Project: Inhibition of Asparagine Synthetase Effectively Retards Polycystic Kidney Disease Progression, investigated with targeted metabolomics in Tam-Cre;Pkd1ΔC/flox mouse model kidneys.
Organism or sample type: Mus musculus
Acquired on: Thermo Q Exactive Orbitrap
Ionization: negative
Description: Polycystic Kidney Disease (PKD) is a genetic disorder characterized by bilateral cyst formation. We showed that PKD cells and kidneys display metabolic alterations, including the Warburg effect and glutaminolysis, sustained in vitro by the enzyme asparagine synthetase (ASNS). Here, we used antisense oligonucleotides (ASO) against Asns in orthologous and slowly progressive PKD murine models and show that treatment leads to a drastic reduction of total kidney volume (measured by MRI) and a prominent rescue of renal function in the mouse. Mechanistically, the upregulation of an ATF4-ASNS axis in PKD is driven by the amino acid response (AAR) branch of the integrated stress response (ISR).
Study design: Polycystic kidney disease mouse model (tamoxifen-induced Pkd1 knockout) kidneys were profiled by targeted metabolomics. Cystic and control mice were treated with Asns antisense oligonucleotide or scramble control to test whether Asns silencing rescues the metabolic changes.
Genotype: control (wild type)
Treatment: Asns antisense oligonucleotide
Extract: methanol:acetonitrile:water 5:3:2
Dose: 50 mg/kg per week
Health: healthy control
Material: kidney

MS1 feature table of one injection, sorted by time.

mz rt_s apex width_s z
300.049 36 2.9e5 4 -
234.972 36 2.7e5 4 -
258.038 36 2.4e5 2 -
219.062 36 2.2e5 2 -
237.942 36 2.1e5 2 -
241.035 36 2.0e5 3 -
649.203 36 2.0e5 2 -
523.058 36 1.8e5 2 -
280.026 36 1.6e5 2 -
214.072 36 1.4e5 2 -
158.082 36 1.2e5 2 -
367.065 36 1.2e5 2 -
234.044 36 1.2e5 4 -
203.067 37 6.4e5 4 -
273.038 37 5.4e5 3 -
112.040 37 4.5e5 3 -
239.034 37 4.1e5 2 -
274.105 37 4.1e5 2 -
231.009 37 3.8e5 2 -
187.061 37 3.7e5 2 -
290.099 37 3.2e5 2 -
110.985 37 3.1e5 3 -
264.073 37 3.0e5 2 -
260.089 37 3.0e5 3 -
262.987 37 2.6e5 3 -
268.983 37 2.3e5 2 -
309.088 37 2.0e5 3 -
167.045 37 1.9e5 2 -
232.083 37 1.6e5 4 -
301.043 37 1.6e5 3 -
276.084 37 1.6e5 2 -
230.067 37 1.5e5 5 -
271.105 37 1.5e5 2 -
422.070 37 1.4e5 2 -
356.099 37 1.4e5 1 -
365.049 37 1.4e5 2 -
250.057 37 1.3e5 1 -
275.125 37 1.2e5 2 -
344.146 37 1.2e5 2 -
246.098 37 9.2e4 1 -
201.071 37 8.3e4 5 -
176.056 37 9.3e5 3 -
75.009 37 8.6e5 4 -
245.043 37 6.4e5 2 -
189.052 37 6.3e5 2 -
355.088 37 4.9e5 2 -
231.087 37 4.0e5 4 -
244.023 37 3.9e5 2 -
176.936 37 3.8e5 2 -
204.005 37 2.1e5 3 -
284.045 37 2.1e5 2 -
262.003 37 2.1e5 2 -
243.028 37 2.0e5 3 -
246.073 37 1.9e5 2 -
162.041 37 1.9e5 2 -
304.115 37 1.8e5 2 -
252.055 37 1.7e5 4 -
185.013 37 1.7e5 1 -
376.101 37 1.7e5 2 -
222.044 37 1.6e5 2 -
231.028 37 1.5e5 3 -
305.045 37 1.5e5 2 -
321.094 37 1.5e5 2 -
297.005 37 1.2e5 1 -
273.109 37 1.1e5 2 -
234.062 37 1.0e5 4 -
533.106 37 9.3e4 2 -
293.069 37 8.2e5 2 -
387.117 37 7.3e5 3 1
648.199 37 7.2e5 3 -
102.056 37 6.4e5 3 -
248.060 37 5.3e5 2 -
401.109 37 5.2e5 2 -
325.078 37 5.2e5 2 -
280.036 37 4.9e5 2 -
259.013 37 4.9e5 2 -
191.056 37 4.8e5 3 -
253.050 37 4.0e5 2 -
360.070 37 4.0e5 2 -
523.077 37 3.6e5 3 -
450.092 37 3.3e5 2 -
329.112 37 3.1e5 2 -
560.140 37 2.7e5 2 -
391.109 37 2.5e5 2 -
287.125 37 2.1e5 2 -
322.045 37 2.0e5 3 -
396.115 37 2.0e5 2 -
277.074 37 1.9e5 1 -
237.062 37 1.8e5 2 -
427.089 37 1.8e5 2 -
289.033 37 1.7e5 4 -
166.837 37 1.7e5 1 -
261.029 37 1.7e5 3 -
185.022 37 1.7e5 3 -
253.057 37 1.6e5 3 -
389.094 37 1.5e5 2 -
162.839 37 1.5e5 2 -
241.012 37 1.4e5 3 -
154.015 37 1.2e5 4 -
632.204 37 1.2e5 2 -
223.927 37 9.1e4 2 -
272.054 37 8.7e4 2 -
155.002 37 8.1e5 2 -
163.025 37 3.9e5 5 -
105.019 37 3.8e5 2 -
319.034 37 3.3e5 2 -
237.989 37 2.7e5 2 -
251.052 37 2.5e5 2 -
371.083 37 2.4e5 2 -
242.991 37 2.2e5 2 -
366.083 37 1.8e5 2 -
835.284 37 1.7e5 2 -
342.060 37 1.7e5 2 -
157.051 37 1.4e5 4 -
142.999 37 1.2e5 2 -
376.136 37 9.9e4 1 -
235.057 37 9.6e4 2 -
162.843 38 6.4e5 2 -
321.050 38 6.1e5 2 -
95.002 38 5.7e5 2 -
80.975 38 5.7e5 3 -
236.078 38 5.6e5 2 -
164.840 38 4.5e5 2 -
163.840 38 4.2e5 2 -
209.067 38 4.2e5 2 -
92.928 38 4.1e5 2 -
142.973 38 2.7e5 1 -
195.976 38 2.6e5 1 -
309.083 38 2.5e5 2 -
94.925 38 2.5e5 3 -
341.109 38 2.3e5 3 -
434.097 38 2.3e5 1 -
82.972 38 2.2e5 3 -
140.976 38 2.1e5 1 -
290.071 38 1.4e5 2 -
344.075 38 1.4e5 2 -
210.983 38 1.1e5 1 -
297.083 38 1.1e5 2 -
207.051 38 7.8e5 2 -
369.083 38 7.0e5 1 -
186.046 38 6.9e5 1 -
289.998 38 6.7e5 1 -
152.996 38 5.5e5 2 -
323.098 38 5.3e5 1 -
233.047 38 5.2e5 2 -
220.083 38 4.3e5 2 -
175.988 38 4.3e5 1 -
199.038 38 3.9e5 2 -
211.001 38 3.8e5 2 -
689.226 38 3.5e5 2 -
301.024 38 3.5e5 1 -
226.996 38 3.2e5 2 -
208.986 38 3.2e5 2 -
212.023 38 2.9e5 2 -
290.088 38 2.9e5 2 -
85.004 38 2.7e5 8 -
230.014 38 2.0e5 2 -
102.020 38 2.0e5 3 -
399.095 38 1.9e5 2 -
469.126 38 1.9e5 2 -
219.051 38 1.8e5 3 -
197.970 38 1.8e5 1 -
282.065 38 1.8e5 2 -
339.093 38 1.6e5 2 -
327.087 38 1.5e5 2 -
451.111 38 1.5e5 2 -
278.088 38 1.5e5 1 -
275.114 38 1.1e5 3 -
241.059 38 9.5e4 1 -
159.066 38 6.0e5 1 -
126.020 38 5.7e5 1 -
229.002 38 5.3e5 1 -
248.114 38 4.9e5 1 -
401.102 38 4.8e5 1 -
292.086 38 4.0e5 1 -
94.981 38 3.8e5 1 -
153.869 38 3.7e5 2 -
141.965 38 3.5e5 1 -
203.092 38 3.3e5 1 -
155.866 38 2.9e5 1 -
572.080 38 2.9e5 1 -
281.027 38 2.9e5 1 -
437.078 38 2.8e5 2 -
243.968 38 2.6e5 2 -
233.103 38 2.5e5 3 -
228.088 38 2.5e5 2 -
296.038 38 2.5e5 1 -
321.130 38 2.2e5 2 -
99.020 38 2.0e5 3 -
195.811 38 2.0e5 1 -
206.049 38 1.9e5 3 -
251.078 38 1.8e5 2 -
132.067 38 1.7e5 1 -
221.067 38 1.6e5 4 -
147.959 38 1.5e5 29 -
240.051 38 8.7e4 2 -
159.030 39 9.5e5 4 -
239.017 39 8.5e5 1 -
203.104 39 6.9e5 1 -
111.020 39 4.8e5 2 -
260.125 39 4.7e5 1 -
116.035 39 4.7e5 4 -
132.900 39 4.6e5 1 -
87.045 39 4.4e5 1 -
266.067 39 3.9e5 1 -
377.086 39 3.8e5 1 -
137.892 39 3.2e5 2 -
169.018 39 3.0e5 2 -
397.115 39 2.7e5 1 -
295.104 39 2.5e5 2 -
79.957 39 2.4e5 2 -
150.890 39 1.8e5 1 -
161.057 39 1.7e5 1 -
182.013 39 1.6e5 3 -
246.098 39 1.5e5 1 -
307.074 39 9.6e5 1 -
294.069 39 9.5e5 1 -
477.125 39 7.6e5 1 -
317.051 39 4.5e5 1 -
288.120 39 3.8e5 2 -
307.115 39 2.2e5 1 -
234.976 39 1.3e5 1 -
133.051 39 9.5e5 2 -
304.013 39 5.6e5 1 -
331.128 39 5.3e5 1 -
113.036 39 3.9e5 2 -
307.151 39 3.5e5 2 -
216.088 39 2.8e5 2 -
236.060 39 2.4e5 2 -
130.051 39 8.2e5 1 -
83.025 39 7.8e5 2 -
251.032 39 7.3e5 1 -
99.045 39 7.2e5 1 -
175.061 39 7.0e5 1 -
79.957 39 6.1e5 1 -
196.028 39 5.9e5 1 -
173.046 39 5.7e5 1 -
98.025 39 5.2e5 2 -
274.987 39 5.0e5 1 -
402.165 39 4.4e5 1 -
343.078 39 4.2e5 1 -
127.051 39 4.2e5 2 -
183.963 39 4.1e5 1 -
177.077 39 3.6e5 1 -
323.146 39 3.6e5 1 -
345.143 39 3.5e5 1 -
68.014 39 2.5e5 2 -
466.124 39 2.3e5 1 -
711.220 39 2.1e5 1 -
97.041 39 1.9e5 2 -
255.233 39 1.6e5 2 -
270.008 40 8.2e5 1 -
143.035 40 8.1e5 1 -
271.103 40 7.6e5 1 -
254.088 40 7.3e5 1 -
355.067 40 7.1e5 1 -
221.021 40 5.9e5 1 -
283.104 40 5.9e5 2 -
384.104 40 5.7e5 1 -
142.012 40 4.9e5 1 -
398.120 40 4.9e5 1 -
131.083 40 4.1e5 1 -
115.051 40 3.6e5 12 -
313.114 40 3.2e5 2 -
201.088 40 2.9e5 1 -
286.102 40 2.9e5 1 -
256.092 40 2.7e5 2 -
116.973 40 2.7e5 2 -
272.087 40 2.7e5 1 -
102.957 40 2.5e5 1 -
86.025 40 2.5e5 2 -
155.046 40 2.2e5 2 -
171.028 40 2.1e5 1 -
109.041 40 2.0e5 2 -
72.009 40 1.8e5 2 -
220.976 40 6.0e5 2 -
153.019 40 5.4e5 1 -
305.034 40 5.2e5 2 -
359.098 40 5.1e5 2 -
227.077 40 4.8e5 1 -
320.034 40 4.6e5 1 -
172.062 40 4.2e5 1 -
172.023 40 3.3e5 1 -
309.068 40 2.9e5 1 -
295.052 40 2.6e5 2 -
164.039 40 2.5e5 1 -
241.092 40 2.1e5 1 -
415.146 40 2.0e5 1 -
401.130 40 6.8e5 1 -
197.067 40 5.7e5 1 -
549.167 40 4.3e5 2 -
563.183 40 4.3e5 2 -
370.017 40 4.1e5 1 -
388.020 40 3.2e5 1 -
321.082 40 2.5e5 3 -
334.126 40 2.2e5 2 -
278.070 40 1.6e5 1 -
236.971 40 1.2e5 2 -
341.109 40 9.6e5 1 -
236.065 40 8.6e5 1 -
387.114 40 8.2e5 1 -
222.050 40 6.2e5 1 -
165.076 41 9.7e5 2 -
431.001 41 9.5e5 1 -
180.034 41 8.2e5 1 -
375.015 41 6.1e5 1 -
266.088 41 5.5e5 2 -
293.012 41 5.5e5 1 -
280.104 41 3.8e5 2 -
79.957 41 9.0e5 1 -
259.130 41 8.9e5 1 -
297.005 41 8.5e5 1 -
159.043 41 8.1e5 1 -
297.119 41 7.6e5 2 -
129.019 41 7.6e5 1 -
115.040 41 7.6e5 1 -
165.056 41 7.5e5 1 -
220.083 41 7.2e5 1 -
156.067 41 7.2e5 1 -
161.082 41 7.1e5 1 -
293.124 41 7.0e5 1 -
137.036 41 6.5e5 1 -
282.968 41 6.5e5 1 -
241.108 41 4.9e5 1 -
227.104 41 4.4e5 1 -
259.119 41 4.4e5 1 -
168.078 41 3.9e5 2 -
292.086 41 3.8e5 1 -
311.050 41 3.4e5 1 -
250.072 41 3.4e5 1 -
199.007 41 3.2e5 1 -
171.066 41 2.9e5 1 -
99.009 41 9.7e5 1 -
260.054 41 9.6e5 1 -
144.067 41 8.8e5 1 -
311.135 41 8.6e5 1 -
162.023 41 8.3e5 1 -
216.031 41 8.0e5 1 -
149.700 41 7.8e5 1 -
111.020 41 7.3e5 1 -
219.124 41 7.2e5 1 -
262.070 41 6.7e5 1 -
205.035 41 6.7e5 1 -
445.078 41 6.5e5 2 -
202.072 41 6.3e5 1 -
256.032 41 6.0e5 1 -
175.025 41 5.8e5 1 -
184.067 41 5.1e5 1 -
229.119 41 5.0e5 1 -
348.065 41 4.7e5 2 -
207.012 41 4.7e5 1 -
214.109 41 4.7e5 1 -
85.030 41 4.6e5 1 -
195.087 41 4.4e5 1 -
121.030 41 4.4e5 1 -
363.076 41 2.6e5 1 -
416.053 41 2.4e5 2 -
326.111 41 8.4e5 1 -
430.068 41 7.1e5 1 -
540.103 41 5.8e5 1 -
608.090 41 5.5e5 1 -
166.051 41 5.5e5 1 -
512.072 41 4.7e5 1 -
231.135 41 4.7e5 1 -
622.106 41 4.5e5 1 -
334.049 41 3.4e5 3 -
147.045 41 3.0e5 1 -
344.979 42 8.2e5 6 -
426.982 42 7.2e5 3 -
508.985 42 6.0e5 3 -
328.078 42 5.5e5 1 -
262.976 42 5.1e5 7 -
130.944 42 3.4e5 2 -
459.095 42 3.3e5 3 -
731.012 42 9.3e5 3 -
687.007 42 7.0e5 2 1
340.126 42 6.1e5 1 -
783.026 42 4.5e5 2 -
769.010 42 4.1e5 1 -
590.988 42 4.0e5 2 -
881.003 42 3.3e5 2 -
895.017 42 2.3e5 2 -
541.098 42 2.2e5 2 -
124.002 42 1.8e5 2 -
879.045 42 1.4e5 2 -
733.015 42 1.2e5 4 -
688.965 42 3.0e5 2 -
770.969 42 1.9e5 2 -
882.960 42 1.6e5 2 -
412.967 42 1.3e5 5 -
419.114 42 1.2e5 5 -
813.015 43 3.9e5 3 -
442.956 43 3.5e5 5 -
359.998 43 2.9e5 2 -
800.958 43 2.1e5 5 -
285.086 43 2.0e5 4 -
120.032 43 1.7e5 18 -
281.073 43 1.6e5 2 -
475.069 43 1.5e5 5 -
555.114 43 1.4e5 5 -
